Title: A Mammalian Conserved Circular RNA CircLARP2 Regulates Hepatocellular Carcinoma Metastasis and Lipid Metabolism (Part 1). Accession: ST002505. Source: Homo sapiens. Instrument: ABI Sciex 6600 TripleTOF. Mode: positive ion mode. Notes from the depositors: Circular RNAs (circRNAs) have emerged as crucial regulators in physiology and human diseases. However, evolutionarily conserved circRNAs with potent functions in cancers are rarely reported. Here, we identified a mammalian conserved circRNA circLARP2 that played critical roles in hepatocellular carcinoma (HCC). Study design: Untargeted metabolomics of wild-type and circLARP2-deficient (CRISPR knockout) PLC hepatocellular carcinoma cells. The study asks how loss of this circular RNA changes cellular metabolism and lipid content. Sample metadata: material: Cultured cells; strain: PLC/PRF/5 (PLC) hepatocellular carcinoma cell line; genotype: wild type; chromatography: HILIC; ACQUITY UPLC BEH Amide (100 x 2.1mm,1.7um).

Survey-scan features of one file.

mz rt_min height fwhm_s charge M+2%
661.6118 15.67 2.0e6 12 1 -
696.6492 15.67 1.8e6 9 1 -
727.6196 15.70 1.6e7 7 1 13
743.5937 15.70 3.4e6 7 1 26
675.5893 15.70 2.8e6 7 1 -
750.6957 15.70 2.7e6 7 1 13
993.8350 15.72 1.9e6 14 1 22
1359.9316 15.74 1.9e6 10 1 40
894.8098 15.75 2.1e6 6 1 -
1447.9596 15.75 1.8e6 14 1 -
1385.9480 15.81 3.1e6 10 1 41
740.6742 15.81 2.4e6 7 1 -
887.6866 15.84 1.1e7 7 1 23
903.6610 15.84 8.8e6 7 1 28
738.6593 15.84 3.5e6 10 1 -
886.6758 15.84 2.4e6 6 - -
858.6918 15.84 1.9e6 5 1 -
865.7048 15.86 5.8e6 6 1 25
681.6320 15.86 4.6e6 6 1 15
766.6899 15.86 4.4e6 11 1 -
909.7480 15.86 3.2e6 7 1 -
658.6461 15.86 2.8e6 6 1 -
885.6718 15.86 2.6e6 7 - -
863.6895 15.86 2.3e6 7 1 -
268.2994 15.86 2.0e6 6 - -
618.6536 15.88 4.0e6 6 1 -
908.7476 15.88 3.1e6 7 - -
1411.9672 15.88 2.2e6 8 1 42
700.6566 15.91 8.8e6 5 1 16
1369.9132 15.91 4.1e6 8 1 48
310.3098 15.91 3.3e6 10 1 -
292.2993 15.91 3.1e6 6 1 -
678.6746 15.93 2.1e7 7 1 13
792.7059 15.93 6.2e6 15 1 18
642.6537 15.93 5.3e6 6 1 11
1417.9079 15.93 4.2e6 7 1 47
264.2681 15.93 2.8e6 8 1 -
1445.9388 15.93 1.9e6 15 1 -
1347.9313 15.95 7.7e6 9 1 37
1364.9579 15.95 4.7e6 9 1 46
